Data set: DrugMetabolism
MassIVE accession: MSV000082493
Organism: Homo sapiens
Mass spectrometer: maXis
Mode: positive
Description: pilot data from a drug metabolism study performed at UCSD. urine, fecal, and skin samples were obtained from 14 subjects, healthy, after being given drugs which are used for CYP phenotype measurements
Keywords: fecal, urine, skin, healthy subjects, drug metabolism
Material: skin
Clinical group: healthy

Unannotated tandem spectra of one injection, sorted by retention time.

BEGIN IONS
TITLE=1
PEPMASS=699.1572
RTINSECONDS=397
99.0745 100
157.0973 44
157.1199 38
175.1305 73
215.1449 56
233.1739 38
247.8264 44
273.1831 83
286.8549 38
291.2111 40
305.8709 36
371.2299 57
380.2416 40
387.2329 40
409.2652 44
438.2910 46
447.2896 42
467.3034 52
496.3321 97
505.3357 54
525.3471 42
553.8526 37
554.3872 53
563.3794 44
695.5639 67
696.5380 60
697.5233 70
697.5580 82
END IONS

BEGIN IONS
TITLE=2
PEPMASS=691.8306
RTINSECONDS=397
99.0765 96
101.0882 28
108.0805 89
115.0725 58
117.0861 100
137.1008 63
146.1097 21
157.1208 35
166.1241 93
167.1263 26
175.1313 91
186.1214 60
195.1456 54
196.1376 23
215.1545 56
224.1687 44
227.2057 24
233.1718 72
235.1624 21
244.1661 46
262.1996 26
273.1893 54
389.2560 31
447.3001 25
487.3215 27
563.3735 44
621.4154 37
679.4559 22
END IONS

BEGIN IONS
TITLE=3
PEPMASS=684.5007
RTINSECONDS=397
87.0362 16
99.0749 45
101.0892 10
108.0801 32
115.0709 25
117.0866 100
118.0937 13
137.1039 36
157.1210 18
166.1253 39
175.1311 74
198.2417 8
204.1439 9
233.1734 56
255.2684 11
291.2101 18
307.2646 13
314.3094 9
349.2565 18
366.1467 9
407.3004 9
425.3083 8
425.3320 9
599.4343 9
621.5308 26
622.5394 14
657.4760 10
681.5402 17
END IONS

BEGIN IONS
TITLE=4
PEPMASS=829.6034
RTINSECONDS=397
101.0887 5
117.0875 8
157.1194 3
175.1314 10
181.0450 3
186.1245 7
215.1428 7
244.1667 6
255.1527 3
259.8460 3
273.1857 7
302.2091 6
337.2325 3
375.9354 3
389.2670 10
399.2678 3
407.3087 3
447.2965 4
448.2975 3
503.3552 3
668.5881 3
679.4730 4
738.5364 3
825.6343 6
825.7064 4
826.6227 5
827.6313 5
829.6030 100
END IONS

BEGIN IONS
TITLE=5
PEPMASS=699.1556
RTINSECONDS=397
117.0851 99
157.1234 65
175.1314 75
186.1207 67
233.1717 54
244.1619 77
247.8307 67
248.1618 55
287.1891 45
302.2132 65
350.2134 43
351.2241 43
363.9165 50
380.2460 55
409.7683 58
438.2844 58
447.2899 60
466.3044 44
467.3086 52
496.3296 93
496.8331 100
505.3323 72
516.8481 47
554.3682 75
679.4530 48
695.5444 55
696.4619 53
696.6008 50
END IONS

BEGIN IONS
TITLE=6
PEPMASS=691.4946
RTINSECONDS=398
87.0375 23
99.0738 32
101.0909 38
108.0813 78
115.0700 27
117.0867 100
137.1040 53
157.1187 15
166.1241 72
173.1133 14
175.1296 53
186.1227 29
195.1472 68
195.8036 20
206.1393 16
215.1486 36
233.1733 85
234.8332 22
235.1591 20
244.1630 32
262.1948 31
273.1862 43
279.1964 15
291.2170 24
331.2251 22
447.2957 27
448.2958 16
505.3317 30
END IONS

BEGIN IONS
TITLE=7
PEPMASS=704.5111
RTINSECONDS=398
83.0772 18
87.0401 25
99.0749 23
108.0829 61
115.0715 30
117.0859 87
137.1035 19
157.1235 30
159.1341 15
166.1231 30
173.1157 15
175.1322 65
213.1157 16
233.1755 84
262.1897 25
280.2606 15
291.2126 37
305.8690 18
349.2542 15
365.1370 100
366.1327 19
473.2816 20
496.8326 21
502.3129 19
545.3596 17
701.5071 32
701.5541 37
702.5310 23
END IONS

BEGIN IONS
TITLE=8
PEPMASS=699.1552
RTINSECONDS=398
99.0722 46
117.0883 36
157.1152 61
166.1221 37
175.1274 82
186.1275 67
215.1421 52
233.1741 41
247.8269 67
267.1768 73
273.1819 57
286.8540 47
380.2530 58
389.2592 38
409.2644 75
437.2734 37
438.2906 100
467.3026 55
467.8148 58
468.3098 47
496.3336 48
496.8371 58
525.3648 44
563.3762 36
584.3985 36
695.5244 47
697.5045 51
697.5232 56
END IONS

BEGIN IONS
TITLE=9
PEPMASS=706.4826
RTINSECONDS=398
99.0747 13
101.0923 5
108.0798 12
115.0715 11
117.0866 36
137.1032 10
157.1196 8
166.1235 22
175.1307 25
176.1385 5
186.1213 15
193.7742 5
204.1503 6
224.1686 5
233.1689 18
291.2178 8
302.2057 6
306.2141 5
320.7421 5
325.2185 9
349.2593 5
365.1335 31
366.1369 5
496.3274 5
505.3323 5
704.4915 10
704.8292 5
706.4820 100
END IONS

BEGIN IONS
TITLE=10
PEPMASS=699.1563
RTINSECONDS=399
115.0725 48
117.0859 83
175.1302 89
186.1216 97
195.1461 44
206.1357 52
233.1724 100
235.1597 40
247.8309 77
267.1725 40
286.8576 35
305.8674 36
306.2072 65
371.2400 42
380.2463 82
383.2614 39
389.2476 42
438.2797 43
438.7853 69
447.2930 51
467.3120 46
487.3279 38
496.3279 73
525.3511 72
554.3651 41
563.3704 35
622.4285 43
697.5533 67
END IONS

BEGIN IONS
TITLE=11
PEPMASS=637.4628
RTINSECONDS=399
85.0624 4
87.0438 2
113.1227 4
133.0762 3
135.0988 3
151.1072 3
156.9835 3
185.0773 2
187.0959 3
197.2233 4
198.2298 3
255.2657 7
282.2786 2
307.2655 8
313.3078 5
315.2403 3
325.1945 6
337.1012 5
349.9776 3
361.2203 2
413.3776 3
442.3604 2
481.3481 4
571.5729 3
621.5357 4
622.5256 4
635.5222 12
637.4668 100
END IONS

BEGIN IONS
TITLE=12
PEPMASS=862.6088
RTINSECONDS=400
99.0741 82
101.0893 41
117.0875 77
157.1196 38
175.1322 67
186.1203 77
214.1350 33
215.1431 83
233.1726 80
244.1672 100
273.1847 83
291.2139 44
302.2059 66
302.7078 45
331.2380 39
360.7617 35
389.2624 43
445.2843 37
505.3392 48
621.4216 58
679.4518 41
737.5001 51
795.5395 45
853.5844 35
858.5798 84
858.6741 35
859.0837 86
859.5887 69
END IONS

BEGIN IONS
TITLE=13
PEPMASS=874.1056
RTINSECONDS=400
101.0931 2
115.0750 2
117.0866 6
157.1277 2
175.1312 4
217.1887 2
234.1765 2
273.1824 3
302.2000 3
389.2567 3
417.2540 2
447.2841 2
505.3279 2
563.3741 3
583.3931 2
621.4056 2
679.4594 2
717.8762 2
737.4962 2
738.4973 2
853.5881 3
870.1514 2
870.6277 5
871.1199 12
871.6202 8
872.1133 6
872.5975 31
874.1053 100
END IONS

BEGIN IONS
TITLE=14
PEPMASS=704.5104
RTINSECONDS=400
99.0729 15
108.0822 18
115.0698 41
117.0871 100
157.1198 25
166.1237 47
175.1321 64
177.1344 17
186.1219 14
204.1526 41
213.1224 18
233.1732 60
262.1870 21
273.1920 18
283.2577 17
291.2137 23
365.1358 84
407.2341 15
409.2625 16
465.3438 21
483.3422 25
496.3200 16
496.8287 16
541.4012 20
554.3796 15
701.4954 24
702.4866 16
702.5466 20
END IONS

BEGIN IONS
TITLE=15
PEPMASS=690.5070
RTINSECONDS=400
87.0379 26
99.0757 25
101.0891 21
108.0811 57
115.0701 25
117.0857 100
137.1035 59
157.1193 21
166.1255 78
175.1306 66
176.7884 15
177.1131 15
186.1210 35
195.1426 17
195.8017 41
197.1107 14
215.1457 52
224.1670 29
233.1740 75
253.8394 17
291.2147 31
349.2592 15
389.2485 16
447.2961 29
505.3327 29
563.3725 29
621.4128 21
687.8013 14
END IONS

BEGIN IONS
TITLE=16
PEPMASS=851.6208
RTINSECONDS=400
87.0394 13
99.0758 25
101.0922 24
108.0795 29
115.0704 36
117.0857 89
137.1035 41
157.1205 24
159.1354 19
166.1239 41
175.1314 100
195.1461 29
204.1526 52
215.1669 14
231.1606 13
233.1735 77
262.1973 57
291.2154 60
291.7166 12
300.2254 10
309.2213 11
320.2377 27
349.2562 25
367.2691 14
378.2771 14
407.3015 13
425.3119 10
483.3552 14
END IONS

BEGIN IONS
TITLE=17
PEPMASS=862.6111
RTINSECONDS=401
99.0736 43
117.0857 47
159.1348 27
175.1306 36
186.1219 70
215.1418 40
233.1751 29
244.1651 100
273.1923 52
302.2071 60
313.1978 32
331.2240 31
387.2309 25
389.2516 36
505.3398 60
563.3844 31
564.3790 29
621.4166 38
622.4232 28
679.4601 56
680.4706 27
737.4934 28
795.5412 56
853.5807 24
858.5786 80
859.0872 65
859.5840 57
860.0759 28
END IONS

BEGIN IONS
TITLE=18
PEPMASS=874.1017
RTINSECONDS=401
87.0390 2
99.0743 2
157.1071 2
186.1182 3
206.1378 3
215.1641 2
235.1585 2
244.1636 2
255.2308 1
273.1873 2
429.2854 1
447.3059 3
447.8106 1
505.3258 2
563.3850 2
621.4254 2
679.4641 2
680.4457 2
737.4963 2
795.5463 2
853.5965 2
870.6271 2
871.1153 9
871.5579 2
871.6180 8
872.1252 7
872.4860 2
874.1037 100
END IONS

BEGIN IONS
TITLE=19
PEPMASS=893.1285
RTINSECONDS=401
99.0740 38
101.0906 44
117.0856 46
157.1170 32
175.1295 74
186.1220 100
206.1435 31
215.1406 51
233.1750 75
244.1649 65
273.1888 67
291.2161 44
302.2036 34
331.2293 68
340.2365 31
360.2453 46
389.2430 41
418.2877 35
447.2983 28
505.3398 34
621.4138 52
679.4564 50
737.4976 34
795.5374 45
851.5732 32
862.6179 30
889.6570 100
890.6686 47
END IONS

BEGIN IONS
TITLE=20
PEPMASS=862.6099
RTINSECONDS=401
87.0375 23
99.0757 39
101.0911 26
115.0710 27
117.0862 78
175.1316 76
186.1208 79
215.1434 52
233.1728 36
244.1647 59
272.1806 28
273.1862 100
302.2086 53
331.2262 50
360.2499 23
389.2641 30
418.2957 24
447.2932 50
505.3336 37
563.3901 35
621.4157 31
679.4589 37
737.5056 30
795.5474 30
853.5845 28
858.5766 69
859.0786 72
859.5848 46
END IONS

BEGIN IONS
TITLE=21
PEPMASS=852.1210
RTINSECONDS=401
87.0374 18
99.0766 23
101.0915 27
108.0822 41
115.0719 31
117.0857 100
137.1030 47
157.1185 41
159.1363 19
166.1236 50
175.1300 97
176.1349 13
195.1477 35
204.1522 36
231.1595 15
233.1744 98
262.1945 60
263.2011 10
283.2698 11
291.2162 36
292.2172 17
320.2376 12
349.2584 46
367.2699 29
407.3034 18
425.3094 20
483.3500 11
599.4399 14
END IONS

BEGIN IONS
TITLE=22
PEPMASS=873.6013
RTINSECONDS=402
81.0238 1
99.0746 1
117.0689 1
117.0865 2
157.0989 1
157.1228 1
175.1301 1
215.1408 2
273.1887 1
389.2635 2
447.3004 2
505.3370 3
563.3760 3
564.3776 2
619.4159 1
621.4172 2
622.4222 1
679.4539 2
737.5089 2
795.5338 1
851.5721 1
853.5928 2
863.1125 1
869.6636 2
870.6168 2
871.1235 10
871.6226 11
873.6016 100
END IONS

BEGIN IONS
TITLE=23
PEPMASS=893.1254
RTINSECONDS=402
115.0710 39
117.0847 42
159.1343 28
175.1305 100
186.1237 44
215.1442 33
233.1788 59
244.1619 47
273.1853 75
302.2056 80
302.7064 41
331.2233 37
360.2408 41
369.2523 33
447.2919 75
505.3376 34
563.3789 71
621.4095 59
677.4417 28
679.4723 35
680.4685 26
737.5070 25
795.5526 31
853.5735 31
862.6113 40
863.1016 27
889.6435 35
890.6595 25
END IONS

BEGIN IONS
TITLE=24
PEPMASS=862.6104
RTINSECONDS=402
87.0383 26
99.0752 46
101.0914 48
115.0703 33
117.0872 76
157.0997 29
157.1193 51
175.1297 60
186.1215 70
215.1434 88
233.1716 52
244.1639 72
273.1859 100
302.2079 87
302.7068 22
331.2254 52
360.2518 54
389.2548 44
447.2971 53
505.3382 62
563.3773 32
621.4208 63
679.4619 44
737.4976 57
795.5468 36
858.5790 83
859.0798 92
859.5795 37
END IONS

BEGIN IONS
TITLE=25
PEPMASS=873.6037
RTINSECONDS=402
99.0759 1
101.0895 1
157.1038 1
157.1187 1
175.1258 1
186.1251 3
244.1651 2
273.1844 1
302.2081 1
389.2677 1
447.2981 2
505.3291 3
563.3831 2
621.4216 3
678.4630 1
679.4638 2
680.4669 1
737.5036 1
795.5609 1
796.5521 1
834.5044 1
853.5907 2
863.1074 1
870.1061 1
870.6205 2
871.1230 12
871.6180 10
873.6028 100
END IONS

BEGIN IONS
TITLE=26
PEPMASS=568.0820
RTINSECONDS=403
87.0370 16
99.0751 10
108.0804 100
115.0692 26
117.0862 98
137.1035 40
166.1220 18
175.1318 65
215.1677 8
233.1749 41
251.1969 7
273.2007 11
281.2884 9
282.2850 11
291.2124 11
310.3077 8
349.2564 10
367.2723 10
411.3600 29
412.3709 9
425.3129 10
485.3889 60
486.3896 24
487.3846 7
565.4986 7
565.5689 12
566.4342 7
566.5767 9
END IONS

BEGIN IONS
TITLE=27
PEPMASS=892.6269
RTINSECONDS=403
101.0915 29
117.0858 60
175.1301 40
186.1216 53
215.1427 57
233.1755 28
244.1647 100
273.1886 67
302.2052 85
331.2260 49
331.7303 21
340.2356 20
360.2466 30
389.2588 37
418.3051 21
418.7939 21
447.3037 35
505.3405 41
563.3790 35
621.4177 34
679.4571 32
737.5027 30
795.5366 22
862.6088 41
863.1097 43
863.6383 22
864.1188 24
889.6595 27
END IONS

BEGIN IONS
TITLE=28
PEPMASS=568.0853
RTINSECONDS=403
81.0608 10
87.0366 26
95.0833 8
108.0816 72
115.0709 10
117.0856 46
118.0879 9
137.1028 27
166.1231 21
175.1310 82
195.1436 10
204.1501 11
231.1599 8
233.1698 16
291.2219 11
309.2288 9
349.2948 8
367.2622 10
368.2744 12
411.3618 100
412.3578 14
483.3549 8
485.3835 65
486.3872 18
541.3900 14
565.4515 12
565.5826 12
566.4708 9
END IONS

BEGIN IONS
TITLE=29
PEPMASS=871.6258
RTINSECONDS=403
81.0278 12
99.0756 21
117.0866 18
175.1277 28
215.1463 13
273.1832 15
302.1980 12
313.7487 12
331.2094 11
389.2529 32
429.2807 12
447.2968 26
503.3169 22
505.3410 13
505.3652 18
563.3691 32
621.4185 43
624.4268 11
679.4601 24
737.5066 33
795.5443 11
853.5797 16
860.1255 19
867.6613 12
868.6380 19
869.6520 28
870.1128 22
871.6260 100
END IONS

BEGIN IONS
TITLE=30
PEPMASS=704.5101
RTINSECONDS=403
87.0378 15
101.0909 12
108.0797 11
115.0719 25
117.0850 85
137.1020 20
157.1188 19
166.1256 12
175.1306 61
195.1467 12
204.1502 9
224.1677 11
233.1737 58
262.1946 11
282.2054 9
291.2136 22
328.1796 12
365.1346 54
367.2701 9
407.3013 15
409.2765 25
467.3143 17
483.3518 14
496.3299 9
563.3806 10
701.5547 100
702.5609 38
704.5077 10
END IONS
